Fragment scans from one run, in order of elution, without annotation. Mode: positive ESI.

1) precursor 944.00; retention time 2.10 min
943.99 999
724.65 429
659.76 366
611.71 338
676.71 253
896.50 253
944.12 232
715.64 218
718.63 106
825.09 106

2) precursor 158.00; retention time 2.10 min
124.97 999
115.97 698
133.98 488
116.93 397
134.94 330
135.48 315
89.46 291
152.96 282
142.99 277
122.94 253
120.97 244
116.97 225
135.97 220
106.96 210
49.43 205
116.95 196
104.95 186
120.94 177
97.96 158
127.01 153
88.95 134
126.81 124
116.90 81
123.80 76
125.81 62

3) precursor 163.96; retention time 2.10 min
124.97 999
143.49 629
136.96 513
75.70 359
155.97 315
103.57 304
147.51 298
47.44 292
142.99 292
145.96 292
154.95 287
66.52 265
89.95 260
134.48 254
134.97 254
115.97 248
125.97 248
134.94 237
97.95 215
163.95 204
105.94 199
152.95 199
104.01 193
116.97 193
142.94 193
120.94 166
144.54 160
103.20 149

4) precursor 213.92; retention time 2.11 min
124.97 999
134.94 547
133.97 522
133.99 445
98.46 426
135.98 395
132.95 382
134.49 382
163.97 382
107.46 369
134.97 363
106.96 356
118.91 356
138.96 356
161.96 356
134.47 344
118.97 325
144.48 318
97.96 312
92.01 305
126.97 293
156.98 286
140.96 280
169.92 274
121.10 267
198.00 267
202.93 267
125.98 261

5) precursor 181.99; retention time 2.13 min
142.99 999
115.97 978
124.97 873
116.47 725
136.95 631
116.93 610
56.71 589
106.96 579
98.46 558
152.96 558
97.97 547
158.91 515
133.98 505
47.48 494
141.95 494
97.97 463
133.94 463
156.97 463
134.94 421
116.00 400
170.96 400
138.97 379
174.98 358
148.98 337
164.97 337
134.48 273
143.51 242
111.01 231

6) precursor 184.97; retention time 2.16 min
133.98 999
124.97 941
142.98 799
106.96 573
115.97 444
138.96 426
154.95 373
163.96 293
138.04 271
125.48 266
116.97 253
88.95 249
97.99 249
145.95 249
143.49 244
112.02 240
128.56 240
143.99 240
134.95 235
98.46 231
128.94 231
136.95 231
107.47 222
155.07 222
174.92 218
146.46 213
101.95 209
116.94 209

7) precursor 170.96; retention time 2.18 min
134.94 999
116.93 778
152.95 657
124.97 563
133.98 422
97.96 409
107.15 396
118.93 382
88.30 349
100.06 315
142.99 309
145.91 302
115.97 295
138.95 282
170.97 282
100.95 275
107.46 268
80.59 255
66.01 248
154.95 228
62.53 201
125.27 181
156.95 161
125.49 121
134.28 67

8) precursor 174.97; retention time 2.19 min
174.97 999
156.96 872
138.95 209
134.94 180
116.93 175
158.96 164
88.95 159
115.97 159
157.98 156
91.48 143
139.95 143
169.66 143
97.96 138
106.96 138
122.95 138
164.47 138
154.95 135
129.19 132
88.55 130
134.97 127
133.98 125
142.94 125
79.68 122
155.98 119
108.61 117
116.46 117
98.46 114
157.96 114

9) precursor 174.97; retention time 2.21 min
156.96 999
174.97 585
138.95 327
133.98 301
134.94 233
52.60 223
143.98 213
120.95 204
68.09 197
154.83 197
142.60 181
143.48 181
116.46 171
67.27 168
86.08 168
89.96 168
116.94 155
116.91 152
122.95 149
58.19 142
120.94 142
141.95 142
134.49 136
144.98 136
87.93 133
100.64 129
116.97 126
154.95 126

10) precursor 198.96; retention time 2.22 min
174.97 999
156.96 741
138.96 682
120.95 526
122.95 500
54.27 322
70.49 317
156.98 317
139.97 311
158.96 301
129.98 295
139.95 295
194.91 295
153.95 285
188.96 279
152.95 258
121.19 252
146.96 252
107.90 242
174.99 242
157.96 236
158.37 231
161.91 226
92.57 220
120.92 220
176.97 220
93.62 215
116.93 215

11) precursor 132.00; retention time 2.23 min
106.97 999
97.96 466
95.45 42

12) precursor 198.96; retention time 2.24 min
174.97 999
156.96 737
134.94 332
138.95 283
122.95 272
140.96 269
176.98 248
175.97 199
73.60 196
120.96 196
139.95 182
112.88 168
120.94 168
147.08 168
194.90 168
84.39 157
162.94 157
176.96 150
50.64 147
110.98 147
126.61 147
170.97 147
57.94 143
158.97 143
63.36 129
152.95 129
159.96 129
87.44 126

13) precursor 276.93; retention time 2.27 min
234.95 999
248.94 618
216.94 509
239.94 363
188.89 345
199.94 339
201.45 327
243.42 327
261.41 321
194.91 297
230.94 297
116.94 285
217.94 272
165.92 266
198.94 266
134.94 260
266.96 254
129.16 248
180.92 248
187.01 248
204.38 248
152.95 242
223.10 242
263.90 242
224.90 230
274.91 230
170.97 218
188.97 212

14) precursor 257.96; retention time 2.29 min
234.94 999
198.93 550
133.98 296
253.01 280
200.93 270
194.92 255
116.47 250
180.92 250
176.90 245
61.39 235
195.91 235
198.01 229
252.43 224
208.92 204
216.95 194
218.93 194
184.92 184
247.93 178
240.19 173
96.51 168
160.99 168
235.93 168
120.95 163
151.01 163
217.92 163
237.21 163
212.92 158
216.59 158

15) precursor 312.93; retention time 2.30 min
294.92 999
258.89 552
276.91 380
312.94 338
242.94 302
215.42 276
295.93 255
253.92 250
291.92 250
149.08 245
235.87 245
242.86 245
205.98 239
206.87 239
260.93 239
290.22 239
252.92 234
259.90 234
266.39 234
207.53 229
296.92 229
139.95 224
274.91 224
262.93 219
202.92 198
312.92 198
260.89 193
224.92 182

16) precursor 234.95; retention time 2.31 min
216.94 999
180.92 728
168.93 721
198.92 576
150.98 463
166.93 397
188.93 397
93.28 377
230.93 364
151.63 357
234.99 357
67.86 351
222.95 344
200.96 331
165.92 324
166.96 318
178.93 318
69.15 304
163.93 304
182.91 304
132.90 298
160.91 298
134.95 291
218.92 291
49.08 284
163.89 284
119.12 278
130.93 278

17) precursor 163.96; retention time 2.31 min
124.97 999
133.98 810
142.99 483
156.96 382
118.94 290
136.94 285
106.96 262
58.72 244
135.97 244
134.95 235
97.96 226
139.36 216
146.82 203
152.94 198
163.96 198
146.97 180
108.08 170
138.95 166
97.99 157
115.97 152
143.75 78
89.50 74
157.96 55

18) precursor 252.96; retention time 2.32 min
198.92 999
234.95 975
252.96 444
183.90 405
160.91 367
236.95 323
194.47 299
58.50 294
216.97 294
199.93 280
193.89 270
242.92 270
133.97 265
164.96 265
194.45 265
120.96 261
113.96 251
160.23 251
208.99 251
216.93 251
172.96 241
203.94 232
156.97 222
173.12 222
235.95 222
91.88 217
67.38 208
154.91 208

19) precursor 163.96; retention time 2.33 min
115.97 999
142.98 599
124.97 561
125.98 342
133.98 310
143.49 310
163.97 310
116.97 289
116.93 278
155.97 251
125.48 235
99.25 214
89.45 208
134.93 208
134.98 198
49.70 187
99.98 176
100.94 171
132.96 166
132.33 102
154.96 85
144.57 64
135.62 43

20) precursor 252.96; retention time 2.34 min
234.95 999
198.93 640
216.94 460
236.95 400
252.95 318
169.01 285
182.98 285
214.42 281
80.10 272
180.92 253
217.95 249
224.89 249
235.95 249
196.35 235
217.94 221
167.93 216
102.01 212
217.94 212
168.92 207
208.93 207
210.42 207
178.92 203
200.93 203
174.98 198
128.07 189
134.94 189
236.86 189
158.97 184

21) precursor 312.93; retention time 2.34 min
258.90 999
294.92 684
276.91 400
290.91 363
158.94 345
268.90 339
248.77 333
299.90 333
168.92 309
175.03 309
227.89 303
185.91 297
270.92 279
274.93 279
278.89 279
277.92 266
300.89 254
170.94 230
240.88 230
263.91 230
264.38 224
287.91 224
312.72 224
254.89 212
312.93 212
313.20 212
212.07 206
294.59 206

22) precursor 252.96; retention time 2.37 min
234.95 999
198.93 541
252.95 471
216.94 333
177.92 302
185.93 293
175.92 271
208.93 266
178.95 262
100.80 253
178.92 249
230.93 244
142.93 240
174.96 235
143.05 231
191.94 231
231.43 231
75.11 226
120.96 222
173.90 218
217.95 209
161.97 204
176.94 204
205.93 204
212.91 204
77.63 200
236.95 200
62.33 191

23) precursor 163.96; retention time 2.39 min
133.98 999
124.97 619
163.97 400
48.96 386
112.00 360
142.98 340
134.94 326
152.01 320
98.46 300
106.96 300
154.95 293
136.94 286
120.94 260
113.96 233
144.15 193
129.01 186
142.95 153
142.87 133
125.73 87
146.95 67

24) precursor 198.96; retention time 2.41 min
156.96 999
138.95 921
158.97 830
174.97 767
120.95 605
175.97 577
157.96 535
122.95 436
140.96 387
72.27 359
152.95 352
176.98 338
185.98 324
106.99 317
134.94 310
193.51 295
115.99 274
123.17 267
132.90 267
169.92 253
158.93 239
118.48 232
135.78 232
125.02 225
66.02 218
192.99 211
105.09 190
160.96 183

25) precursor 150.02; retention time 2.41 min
134.94 999
127.00 538
56.31 519
109.96 490
116.93 413
133.97 375
120.94 365
129.10 135
103.21 48

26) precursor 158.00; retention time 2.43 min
133.98 999
124.97 770
106.96 722
114.95 398
98.96 378
115.97 378
125.47 378
83.95 351
111.96 351
155.97 331
64.70 324
100.67 324
108.97 324
58.46 310
89.95 310
107.96 297
136.58 297
110.56 290
134.01 290
134.48 290
97.96 277
125.97 277
134.94 277
142.98 277
143.49 270
107.47 243
116.93 230
124.08 230

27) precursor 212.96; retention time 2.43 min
133.98 999
173.47 556
137.44 520
142.98 494
124.97 484
115.97 316
134.95 301
143.99 301
114.55 285
116.97 280
172.97 270
173.92 265
106.96 260
97.99 250
119.44 250
138.46 240
134.95 235
160.93 235
81.99 229
122.69 229
174.97 224
134.48 219
132.82 214
116.93 209
184.97 209
196.91 209
158.98 204
212.92 204

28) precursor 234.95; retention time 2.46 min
234.95 999
198.93 460
132.90 454
173.93 363
152.95 351
107.85 339
145.70 327
216.94 327
168.92 309
203.93 309
208.93 285
149.90 279
164.16 279
88.95 272
172.90 272
185.14 272
217.94 272
123.96 260
160.91 260
178.94 254
224.93 254
178.92 248
195.93 248
150.92 242
200.91 242
206.56 242
218.92 236
177.91 224

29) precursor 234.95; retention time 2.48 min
234.95 999
198.93 839
216.95 597
161.96 325
134.97 290
134.94 284
196.94 272
152.95 266
217.94 266
218.93 266
154.17 254
194.92 254
127.01 248
132.91 242
165.93 242
168.92 242
178.93 242
200.42 242
208.92 230
213.76 230
180.92 225
205.93 225
234.99 225
113.67 219
133.78 219
179.88 207
210.96 207
216.67 207

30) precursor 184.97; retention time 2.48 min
133.98 999
115.97 664
106.96 452
142.98 425
120.96 351
122.94 345
136.95 340
97.96 335
135.98 335
154.96 335
116.98 324
143.97 324
89.45 319
116.94 282
125.97 282
146.96 282
88.96 276
149.64 266
134.48 260
155.46 260
124.97 255
152.95 255
156.97 255
98.46 244
104.96 244
133.92 239
62.10 234
138.96 229

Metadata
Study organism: Actinomyces
Mass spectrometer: maXis
Data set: ICBG Stuffs Upload
